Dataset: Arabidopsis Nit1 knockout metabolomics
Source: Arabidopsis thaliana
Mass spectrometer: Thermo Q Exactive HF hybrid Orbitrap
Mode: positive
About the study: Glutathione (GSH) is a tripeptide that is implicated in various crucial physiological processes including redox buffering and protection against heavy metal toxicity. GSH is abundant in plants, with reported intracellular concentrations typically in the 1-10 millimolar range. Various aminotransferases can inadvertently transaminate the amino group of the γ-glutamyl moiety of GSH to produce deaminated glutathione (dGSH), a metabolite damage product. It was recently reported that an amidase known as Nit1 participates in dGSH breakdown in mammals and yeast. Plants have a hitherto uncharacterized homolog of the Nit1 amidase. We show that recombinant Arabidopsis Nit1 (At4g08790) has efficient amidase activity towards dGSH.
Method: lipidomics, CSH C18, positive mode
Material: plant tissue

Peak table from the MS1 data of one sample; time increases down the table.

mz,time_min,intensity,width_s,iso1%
901.743,8.99,6.5e5,4,60
744.667,8.99,8.3e5,4,64
940.798,8.99,8.0e5,5,88
226.952,8.99,7.3e5,31,-
163.133,9.00,1.8e6,13,-
945.754,9.00,5.6e5,4,54
1016.845,9.04,2.7e6,6,72
1021.800,9.04,1.7e6,5,69
684.630,9.04,6.9e5,4,49
814.654,9.04,5.2e5,3,43
686.646,9.07,2.1e6,4,51
756.702,9.07,1.7e6,4,70
854.724,9.07,7.1e5,5,74
196.180,9.07,6.1e5,3,-
957.811,9.07,5.5e5,2,21
413.378,9.08,6.6e5,3,38
214.102,9.10,1.3e6,15,-
805.662,9.11,3.1e6,5,-
449.415,9.11,1.9e6,5,-
688.661,9.11,1.8e6,5,54
763.677,9.11,1.8e6,4,57
758.680,9.11,8.7e5,2,37
694.615,9.11,7.5e5,3,55
880.740,9.11,7.4e5,4,-
813.768,9.11,6.8e5,5,-
807.667,9.11,6.3e5,5,-
1116.301,9.11,6.0e5,4,-
492.405,9.11,5.6e5,2,-
245.227,9.12,1.0e6,4,-
847.648,9.12,1.0e6,5,-
529.478,9.12,5.4e5,4,-
532.497,9.12,5.3e5,3,-
133.101,9.12,4.9e5,2,-
341.321,9.13,2.5e6,4,29
327.305,9.13,2.2e6,4,23
217.195,9.13,2.0e6,5,-
149.133,9.13,2.0e6,4,-
191.180,9.13,1.9e6,4,-
189.164,9.13,1.7e6,4,11
806.666,9.13,1.6e6,5,-
744.667,9.13,1.5e6,8,73
599.556,9.13,1.5e6,4,49
205.195,9.13,1.4e6,5,-
203.180,9.13,1.4e6,4,-
273.258,9.13,1.4e6,4,13
285.258,9.13,1.2e6,4,14
163.148,9.13,1.1e6,4,-
177.164,9.13,1.1e6,4,-
135.117,9.13,1.0e6,4,-
257.227,9.13,9.9e5,4,-
231.211,9.13,9.8e5,5,-
339.305,9.13,8.8e5,3,17
313.289,9.13,8.7e5,4,-
271.242,9.13,8.2e5,4,-
325.289,9.13,7.6e5,2,-
353.321,9.13,7.2e5,4,-
137.133,9.13,6.2e5,4,-
367.336,9.13,5.8e5,4,-
747.607,9.13,5.3e5,8,-
299.274,9.13,5.2e5,4,-
219.211,9.13,5.1e5,2,-
423.399,9.13,5.0e5,3,-
161.133,9.13,5.0e5,5,-
461.415,9.13,4.9e5,5,-
196.186,9.14,3.8e6,4,18
409.383,9.14,2.6e6,5,36
395.368,9.14,2.3e6,5,31
545.509,9.14,2.2e6,4,52
477.446,9.14,2.0e6,5,38
811.745,9.14,1.7e6,5,77
381.352,9.14,1.7e6,3,-
259.242,9.14,1.6e6,5,-
421.383,9.14,1.6e6,3,36
667.619,9.14,1.4e6,4,57
531.493,9.14,1.0e6,4,-
439.394,9.14,9.4e5,4,-
463.430,9.14,9.2e5,5,-
613.572,9.14,9.2e5,5,57
543.493,9.14,7.8e5,3,-
393.352,9.14,7.5e5,4,-
407.368,9.14,7.5e5,3,-
475.430,9.14,7.3e5,3,-
758.561,9.14,6.5e5,4,-
812.285,9.14,6.4e5,4,-
440.397,9.14,5.3e5,3,-
196.431,9.15,3.5e6,5,-
196.436,9.15,2.3e6,4,-
741.617,9.15,1.5e6,4,39
355.336,9.15,8.3e5,5,-
1015.779,9.15,7.8e5,3,78
450.418,9.15,7.3e5,4,-
848.652,9.15,6.9e5,5,83
557.509,9.15,6.8e5,2,28
517.477,9.15,5.4e5,3,41
857.677,9.15,5.1e5,3,-
813.345,9.15,4.9e5,3,-
304.208,9.15,5.1e5,5,-
994.331,9.16,1.8e6,3,90
489.446,9.16,6.0e5,5,-
666.618,9.16,5.5e5,3,-
1010.824,9.17,7.1e5,4,83
550.593,9.17,7.7e5,5,-
864.633,9.19,1.3e6,4,61
842.723,9.20,5.2e5,3,66
214.080,9.20,1.5e6,4,-
214.102,9.20,1.3e6,7,-
214.074,9.20,6.1e5,7,-
413.267,9.22,1.6e6,4,29
324.217,9.22,1.1e6,6,19
216.923,9.22,5.1e5,6,-
654.619,9.23,1.5e6,5,49
1198.395,9.24,6.7e5,3,-
304.213,9.25,5.2e5,3,-
125.699,9.27,4.1e6,3,-
125.591,9.27,2.6e6,3,-
125.480,9.27,2.5e6,3,31
782.718,9.27,2.4e6,5,58
125.810,9.27,2.3e6,3,-
125.369,9.27,2.3e6,3,-
1156.331,9.27,2.0e6,3,90
282.574,9.27,2.0e6,3,39
282.324,9.27,1.9e6,3,-
282.074,9.27,1.8e6,3,-
1129.435,9.27,1.4e6,2,91
1129.464,9.27,1.4e6,3,107
282.824,9.27,1.3e6,3,23
1155.328,9.27,1.3e6,4,-
282.584,9.27,1.1e6,3,44
1179.329,9.27,1.1e6,3,104
282.084,9.27,1.1e6,3,-
282.334,9.27,1.1e6,3,-
1129.171,9.27,1.0e6,3,-
1113.291,9.27,8.7e5,3,88
282.833,9.27,7.2e5,3,-
1199.395,9.27,5.7e5,4,-
787.580,9.28,2.0e6,6,76
829.566,9.28,1.1e6,4,-
273.258,9.28,6.8e5,4,-
129.102,9.29,5.8e5,2,-
191.665,9.29,4.0e6,4,17
191.910,9.29,3.5e6,4,-
191.915,9.29,2.2e6,4,-
163.133,9.29,2.0e6,37,-
774.616,9.29,1.1e6,4,-
599.483,9.29,9.5e5,2,-
531.421,9.29,7.9e5,3,-
327.305,9.29,6.6e5,3,-
421.310,9.29,6.4e5,2,-
839.592,9.29,6.0e5,4,-
789.583,9.29,5.7e5,5,-
716.670,9.29,5.1e5,3,-
766.277,9.29,5.0e5,2,-
151.076,9.30,3.0e6,2,-
679.620,9.30,9.6e5,4,62
794.681,9.30,9.3e5,3,43
760.859,9.30,9.0e5,3,-
557.435,9.30,8.7e5,2,-
871.751,9.30,8.4e5,5,-
667.547,9.30,7.8e5,4,63
341.321,9.30,7.8e5,2,-
793.661,9.30,7.7e5,4,-
132.138,9.30,7.7e5,75,-
830.568,9.30,7.5e5,4,52
353.248,9.30,7.3e5,4,-
793.262,9.30,7.1e5,4,-
463.358,9.30,5.5e5,3,-
149.133,9.30,5.5e5,2,-
191.107,9.30,5.4e5,2,-
964.839,9.31,1.5e6,4,63
395.368,9.32,8.2e5,3,-
744.665,9.32,7.8e5,4,47
873.695,9.33,4.6e6,3,69
915.685,9.33,7.7e5,3,48
543.493,9.33,7.6e5,5,48
938.819,9.33,6.5e5,2,75
706.651,9.34,3.9e6,4,57
880.719,9.34,1.8e6,4,74
786.749,9.34,1.1e6,3,58
656.598,9.34,9.1e5,5,46
921.775,9.37,5.0e5,4,-
994.860,9.40,9.6e5,4,63
920.772,9.40,6.9e5,4,-
324.217,9.41,1.1e6,33,23
999.816,9.41,7.4e5,6,70
216.923,9.41,7.2e5,35,-
141.001,9.42,4.6e6,8,-
414.270,9.42,7.8e5,11,17
317.115,9.44,5.1e5,11,-
150.027,9.45,3.1e6,2,-
413.267,9.46,2.8e6,10,-
644.599,9.46,1.5e6,5,44
856.740,9.46,6.3e5,5,64
160.076,9.48,2.6e6,4,15
302.145,9.48,2.0e6,11,-
1024.870,9.52,6.0e5,3,82
890.551,9.52,5.3e5,5,-
214.074,9.53,6.1e5,25,-
995.863,9.53,5.2e5,5,44
704.708,9.54,2.9e6,4,50
483.493,9.54,6.0e5,4,43
